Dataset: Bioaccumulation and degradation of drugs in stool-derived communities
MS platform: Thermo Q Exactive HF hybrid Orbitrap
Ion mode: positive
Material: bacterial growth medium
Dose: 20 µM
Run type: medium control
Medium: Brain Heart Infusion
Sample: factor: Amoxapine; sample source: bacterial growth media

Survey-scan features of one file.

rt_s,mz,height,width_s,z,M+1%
95,145.076,1.4e6,5,-,-
95,130.123,8.4e5,7,-,-
95,138.091,7.9e5,9,-,-
95,366.185,6.9e5,4,1,23
95,71.086,4.1e5,8,-,-
95,188.092,3.4e5,15,-,-
95,98.097,1.2e6,7,-,-
95,204.087,5.4e5,8,-,-
95,323.124,3.3e5,6,-,-
95,319.118,3.2e6,3,1,12
95,273.123,4.7e5,7,-,-
95,202.144,3.5e5,9,-,-
96,94.065,4.6e6,3,1,8
96,237.160,1.4e6,8,1,19
96,101.108,1.2e6,6,-,-
96,380.150,1.1e6,4,1,19
96,144.102,8.1e5,10,-,-
96,361.173,3.5e5,3,-,-
96,148.097,3.2e6,9,1,6
96,211.108,1.7e6,4,1,13
96,623.340,7.0e5,6,-,-
96,271.166,7.0e5,15,-,-
96,215.995,5.4e5,5,-,-
96,185.092,5.2e5,10,-,-
96,248.113,5.1e5,10,-,-
96,230.140,4.8e5,30,-,-
96,316.150,3.9e5,9,-,-
97,136.092,1.5e6,4,-,-
97,257.128,7.7e5,8,-,-
97,259.144,6.5e5,15,-,-
97,116.107,5.8e5,9,-,-
97,373.245,5.7e5,7,-,-
97,250.129,4.7e5,8,-,-
97,423.132,3.3e5,4,-,-
97,141.102,2.7e6,7,1,11
97,463.241,1.8e6,4,1,28
97,155.118,8.5e5,8,-,-
97,417.096,8.0e5,5,-,-
97,439.255,7.0e5,7,-,-
97,135.617,4.1e5,3,-,-
97,379.107,4.1e5,7,-,-
97,592.295,4.0e5,4,-,-
97,350.169,3.9e5,7,-,-
97,310.176,3.8e5,5,-,-
97,195.149,1.4e6,7,1,17
97,570.314,1.1e6,5,1,30
97,209.128,9.9e5,6,-,-
97,232.145,8.8e5,8,-,-
97,374.174,7.6e5,6,-,-
97,360.213,6.5e5,7,-,-
97,384.085,5.6e5,5,-,-
97,328.915,4.4e5,13,-,-
97,345.213,4.3e5,6,-,-
97,383.168,4.0e5,5,-,-
97,236.165,3.4e5,5,-,-
97,432.108,3.4e5,4,-,-
98,140.082,2.0e6,5,-,-
98,338.080,1.1e6,7,1,21
98,119.035,1.1e6,8,-,-
98,539.180,7.6e5,5,-,-
98,164.136,7.1e5,96,-,-
98,364.223,6.2e5,4,-,-
98,228.134,5.7e5,8,-,-
98,288.192,5.4e5,5,-,-
98,538.323,4.1e5,4,-,-
98,331.224,3.5e5,6,-,-
98,284.161,1.0e6,5,-,-
98,343.059,9.0e5,5,-,-
98,136.508,7.0e5,4,-,-
98,60.783,6.2e5,6,-,-
98,287.070,5.2e5,4,-,-
98,293.147,3.8e5,4,-,-
98,781.305,3.7e5,3,-,-
98,244.131,3.6e5,5,-,-
98,146.096,3.3e5,7,-,-
99,507.243,1.4e6,4,1,28
99,315.145,1.3e6,6,-,-
99,277.013,9.9e5,5,-,-
99,235.987,7.2e5,4,-,-
99,376.187,5.5e5,8,-,-
99,352.173,4.5e5,4,-,-
99,60.784,4.5e5,6,-,-
99,374.229,4.1e5,8,-,-
99,315.170,3.4e5,5,-,-
99,84.081,3.2e6,15,-,-
99,195.113,2.0e6,4,-,-
99,428.214,1.1e6,3,1,28
99,227.150,1.1e6,5,-,-
99,457.266,4.8e5,10,-,-
99,103.055,4.6e5,6,-,-
99,117.066,4.3e5,5,-,-
99,354.134,3.5e6,3,1,12
99,165.102,1.6e6,6,-,-
99,212.128,1.3e6,8,-,-
99,115.087,7.4e5,5,-,-
99,285.144,6.8e5,5,-,-
99,158.093,6.0e5,4,-,-
99,265.117,5.4e5,8,-,-
99,189.113,4.7e5,7,-,-
99,244.118,3.8e5,4,-,-
100,97.076,3.0e6,5,-,-
100,169.061,2.3e6,4,1,10
100,136.032,1.6e6,4,-,-
100,264.138,9.3e5,4,-,-
100,171.113,9.2e5,6,-,-
100,113.108,8.4e5,7,-,-
100,340.169,8.3e5,2,-,-
100,275.160,6.5e5,9,-,-
100,281.033,6.2e5,4,-,-
100,267.170,6.1e5,6,-,-
100,89.060,5.9e5,47,-,-
100,136.050,5.6e5,5,-,-
100,541.124,5.4e5,3,1,41
100,302.171,4.5e5,13,-,-
100,536.308,4.3e5,6,-,-
100,208.069,3.7e5,2,-,-
100,125.071,4.0e6,8,-,-
100,229.118,2.2e6,8,1,10
100,379.173,2.1e6,2,-,-
100,258.135,1.2e6,3,-,-
100,137.027,1.2e6,4,-,-
100,241.062,1.2e6,2,-,-
100,179.118,8.7e5,16,-,-
100,137.039,8.2e5,4,-,-
100,340.023,5.5e5,4,-,-
100,299.124,3.8e5,2,-,-
101,84.081,3.3e6,2,-,-
101,155.082,2.8e6,5,1,8
101,217.118,1.1e6,8,-,-
101,245.077,9.1e5,4,-,-
101,175.119,7.2e5,8,-,-
101,377.101,5.5e5,2,-,-
101,253.155,4.8e5,5,-,-
101,99.056,4.6e5,4,-,-
101,415.198,4.1e5,5,-,-
101,286.012,3.7e5,4,-,-
101,273.084,4.2e6,2,1,12
101,110.020,3.1e6,9,-,-
101,295.066,1.4e6,3,-,-
101,175.002,1.1e6,3,-,-
101,225.160,9.5e5,5,-,-
101,216.102,4.7e5,3,-,-
101,147.113,4.2e5,4,-,-
101,355.118,4.0e5,2,-,-
101,484.076,3.7e5,2,-,-
101,386.028,3.5e5,3,-,-
101,322.126,3.5e5,2,-,-
101,192.160,3.3e5,4,-,-
101,111.056,3.2e6,15,-,-
101,345.002,1.3e6,4,-,-
101,128.082,1.0e6,5,-,-
101,277.997,6.2e5,4,-,-
101,435.035,5.4e5,2,-,-
101,146.081,3.9e5,7,-,-
101,194.081,3.5e5,17,-,-
102,138.043,3.0e6,3,-,-
102,102.103,2.8e6,4,-,-
102,278.114,2.4e6,4,1,21
102,113.035,2.2e6,4,-,-
102,182.104,1.4e6,3,-,-
102,236.971,1.2e6,4,-,-
102,486.177,8.9e5,2,-,-
102,170.093,7.7e5,4,-,-
102,156.138,5.1e5,8,-,-
102,210.135,4.9e5,2,-,-
102,188.165,4.2e5,8,-,-
102,247.129,3.3e5,4,-,-
102,146.071,2.9e6,4,-,-
102,120.056,2.8e6,4,1,9
102,254.123,2.0e6,3,-,-
102,118.123,1.8e6,5,-,-
102,213.123,1.4e6,10,1,15
102,458.062,1.0e6,2,-,-
102,282.155,7.9e5,2,-,-
102,259.079,7.6e5,3,-,-
102,237.097,6.4e5,4,-,-
102,161.107,6.2e5,4,-,-
102,257.150,5.6e5,5,-,-
102,133.061,5.1e5,2,-,-
102,221.128,5.0e5,6,-,-
102,297.146,4.8e5,3,-,-
102,152.071,4.7e5,3,-,-
103,60.045,4.5e6,3,-,-
103,144.081,1.9e6,4,-,-
103,302.114,6.6e5,4,-,-
103,163.060,5.5e5,5,-,-
103,566.093,5.4e5,2,-,-
103,346.187,4.7e5,5,-,-
103,134.071,4.6e5,4,-,-
103,358.124,4.2e5,2,-,-
103,101.034,3.9e5,2,-,-
103,195.099,3.8e5,2,-,-
103,165.079,3.7e5,4,-,-
103,67.026,3.8e6,5,-,-
103,100.112,2.4e6,5,-,-
103,284.140,2.1e6,6,-,-
103,145.061,5.4e5,3,-,-
103,87.092,5.2e5,3,-,-
103,185.129,4.6e5,5,-,-
103,128.107,3.1e6,4,-,-
103,368.029,2.8e6,6,-,-
103,363.050,2.3e6,6,-,-
103,229.097,1.3e6,6,-,-
103,181.134,1.3e6,8,-,-
103,136.076,1.3e6,3,-,-
103,319.161,9.8e5,2,-,-
103,350.156,9.6e5,4,-,-
103,269.338,9.0e5,4,-,-
103,266.879,8.4e5,4,-,-
103,163.087,7.8e5,3,-,-
103,274.274,6.8e5,7,-,-
103,125.107,5.3e5,5,-,-
103,193.064,4.7e5,4,-,-
104,160.108,2.1e6,3,-,-
104,124.076,1.1e6,3,-,-
104,382.166,8.6e5,3,-,-
104,67.276,6.5e5,4,-,-
104,150.058,5.5e5,6,-,-
104,222.085,5.4e5,4,-,-
104,322.024,3.9e5,3,-,-
104,522.103,2.0e6,3,-,-
104,201.087,1.5e6,3,-,-
104,213.087,1.1e6,4,-,-
104,89.507,5.7e5,3,-,-
105,313.162,1.2e6,3,-,-
105,245.129,7.8e5,5,-,-
105,251.176,7.0e5,3,-,-
105,83.061,4.6e6,6,-,-
105,110.020,3.3e6,11,-,-
105,589.120,1.3e6,5,-,-
105,268.021,1.2e6,2,-,-
105,195.161,1.1e6,3,-,-
105,113.724,6.2e5,3,-,-
105,635.162,5.6e5,2,-,-
105,261.145,1.2e6,4,-,-
105,296.033,8.6e5,5,-,-
105,186.124,8.3e5,3,-,-
105,70.066,8.3e5,6,-,-
105,67.277,5.0e5,4,-,-
106,230.144,3.2e6,3,-,-
106,435.082,1.9e6,3,1,21
106,113.726,1.8e6,4,-,-
106,440.109,1.3e6,3,-,-
106,96.064,9.9e5,3,-,-
106,327.050,7.8e5,3,-,-
106,269.186,7.8e5,4,-,-
107,116.144,2.5e6,15,-,-
107,136.048,1.4e6,3,-,-
107,104.070,1.3e6,6,-,-
107,255.017,1.1e6,3,-,-
107,60.064,9.4e5,7,-,-
107,170.129,6.4e5,3,-,-
107,199.155,3.8e5,2,-,-
107,158.027,1.7e6,22,-,-
107,141.001,1.0e6,23,-,-
107,127.087,8.5e5,4,-,-
107,106.069,3.3e6,3,-,-
107,292.129,1.2e6,2,-,-
107,85.085,7.6e5,8,-,-
108,89.042,4.0e6,3,-,-
108,102.092,3.2e6,5,-,-
108,103.809,2.5e6,3,3,28
108,312.192,2.5e6,3,-,-
108,328.915,7.9e5,3,-,-
108,148.114,7.4e5,4,-,-
108,164.057,5.7e5,3,-,-
108,104.405,2.8e6,3,-,-
108,104.407,1.9e6,3,-,-
109,103.810,2.4e6,3,3,31
109,98.512,2.4e6,18,-,-
109,321.200,5.2e5,3,-,-
109,186.981,4.3e5,8,-,-
109,207.207,3.8e6,2,-,-
109,81.034,3.2e6,3,-,-
109,60.081,1.8e6,5,-,-
109,313.144,8.0e5,53,-,-
110,188.128,4.1e6,6,-,-
110,247.119,8.6e5,3,-,-
110,168.096,8.5e5,4,-,-
110,287.889,6.0e5,5,-,-
110,330.038,6.0e5,3,-,-
110,112.087,9.7e5,4,-,-
110,273.144,5.4e5,3,-,-
110,158.154,4.0e5,16,-,-
110,156.102,1.2e6,2,-,-
110,174.149,6.1e5,2,-,-
110,247.108,5.8e5,3,-,-
111,72.081,4.4e6,4,-,-
111,190.107,2.1e6,3,-,-
111,251.175,1.6e6,3,-,-
111,187.087,7.1e5,2,-,-
111,85.076,3.9e6,3,-,-
111,214.119,3.0e6,3,-,-
111,186.076,2.9e6,4,-,-
111,180.102,2.0e6,3,-,-
111,285.160,1.4e6,3,-,-
111,208.181,1.2e6,3,-,-
111,311.106,7.3e5,3,-,-
111,124.076,6.4e5,2,-,-
111,272.160,5.6e5,4,-,-
111,217.064,4.8e5,2,-,-
111,270.095,4.8e5,4,-,-
111,181.097,4.5e5,4,-,-
111,97.076,3.9e5,6,-,-
112,230.102,4.2e6,4,1,10
112,747.371,2.5e6,4,1,40
112,125.090,8.7e5,18,-,-
112,390.176,8.4e5,3,-,-
112,181.988,7.5e5,25,-,-
112,485.308,5.5e5,2,-,-
112,212.103,4.8e5,7,-,-
112,198.113,4.4e5,4,-,-
112,212.092,4.3e5,4,-,-
112,317.186,3.4e5,2,-,-
112,156.077,4.6e6,3,1,8
112,197.129,3.4e6,3,1,10
112,158.092,1.8e6,3,-,-
112,272.128,8.0e5,2,-,-
112,170.092,5.7e5,2,-,-
112,221.128,5.5e5,5,-,-
112,313.212,5.4e5,3,-,-
112,510.292,4.9e5,2,-,-
112,267.170,4.7e5,3,-,-
112,235.144,4.2e5,4,-,-
112,171.113,4.2e5,3,-,-
112,609.360,4.0e5,2,-,-
112,249.160,3.6e5,2,-,-
113,153.102,4.4e6,12,1,9
113,88.076,3.7e6,2,-,-
113,168.102,1.7e6,3,-,-
113,104.071,6.2e5,16,-,-
113,487.276,6.2e5,4,-,-
113,469.266,5.8e5,3,-,-
113,151.075,2.1e6,3,-,-
113,89.060,5.3e5,26,-,-
113,252.171,3.3e5,3,-,-
113,261.123,7.4e5,4,-,-
113,293.113,7.2e5,3,-,-
113,220.108,5.8e5,2,-,-
113,354.166,4.1e5,5,-,-
113,244.202,3.8e5,3,-,-
113,129.066,3.8e5,6,-,-
113,91.055,3.7e5,7,-,-
114,90.055,3.7e6,6,-,-
114,310.213,9.3e5,2,-,-
114,264.113,9.1e5,2,-,-
114,378.239,8.9e5,5,-,-
114,126.055,7.0e5,10,-,-
114,331.198,4.6e5,4,-,-
114,328.187,4.6e5,5,-,-
114,307.144,4.0e5,3,-,-
114,369.213,3.4e5,5,-,-
114,303.170,2.3e6,5,1,21
114,176.092,1.2e6,5,-,-
114,155.081,1.2e6,3,-,-
114,305.150,9.0e5,3,-,-
114,489.307,8.4e5,5,1,33
114,130.086,6.3e5,10,-,-
114,219.113,5.6e5,6,-,-
114,200.103,4.7e5,2,-,-
114,624.246,4.6e5,5,1,36
114,326.171,4.2e5,6,-,-
114,136.076,4.1e5,5,-,-
114,225.123,4.1e5,4,-,-
114,503.253,3.9e5,3,-,-
114,325.187,3.9e5,3,-,-
114,265.118,3.7e5,7,-,-
114,521.224,3.4e5,2,-,-
115,269.186,4.0e6,5,1,15
115,505.229,2.1e6,3,1,33
115,324.203,1.8e6,3,1,15
115,237.160,1.5e6,4,1,17
115,275.103,1.3e6,3,1,15
115,182.081,1.0e6,5,-,-
115,271.144,1.0e6,3,-,-
115,542.282,1.0e6,3,1,34
115,455.323,8.8e5,4,1,34
115,398.240,8.5e5,4,-,-
115,568.298,8.5e5,3,1,33
115,586.381,7.1e5,3,1,42
115,416.323,6.9e5,4,-,-
115,127.087,6.6e5,3,-,-
115,590.283,6.2e5,3,-,-
115,347.197,6.1e5,3,-,-
115,224.128,5.9e5,5,-,-
115,372.224,5.3e5,3,-,-
115,372.213,4.9e5,4,-,-
115,413.239,4.6e5,5,-,-
115,180.113,4.5e5,3,-,-
115,320.171,3.4e5,5,-,-
115,360.213,3.3e5,5,-,-
115,232.154,2.4e6,3,1,13
115,501.271,1.2e6,2,-,-
115,270.145,9.6e5,4,-,-
115,329.043,7.6e5,5,-,-
115,399.224,7.5e5,6,-,-
115,274.176,6.5e5,4,-,-
115,520.240,6.5e5,3,-,-
115,324.129,6.0e5,4,-,-
115,113.071,5.9e5,3,-,-
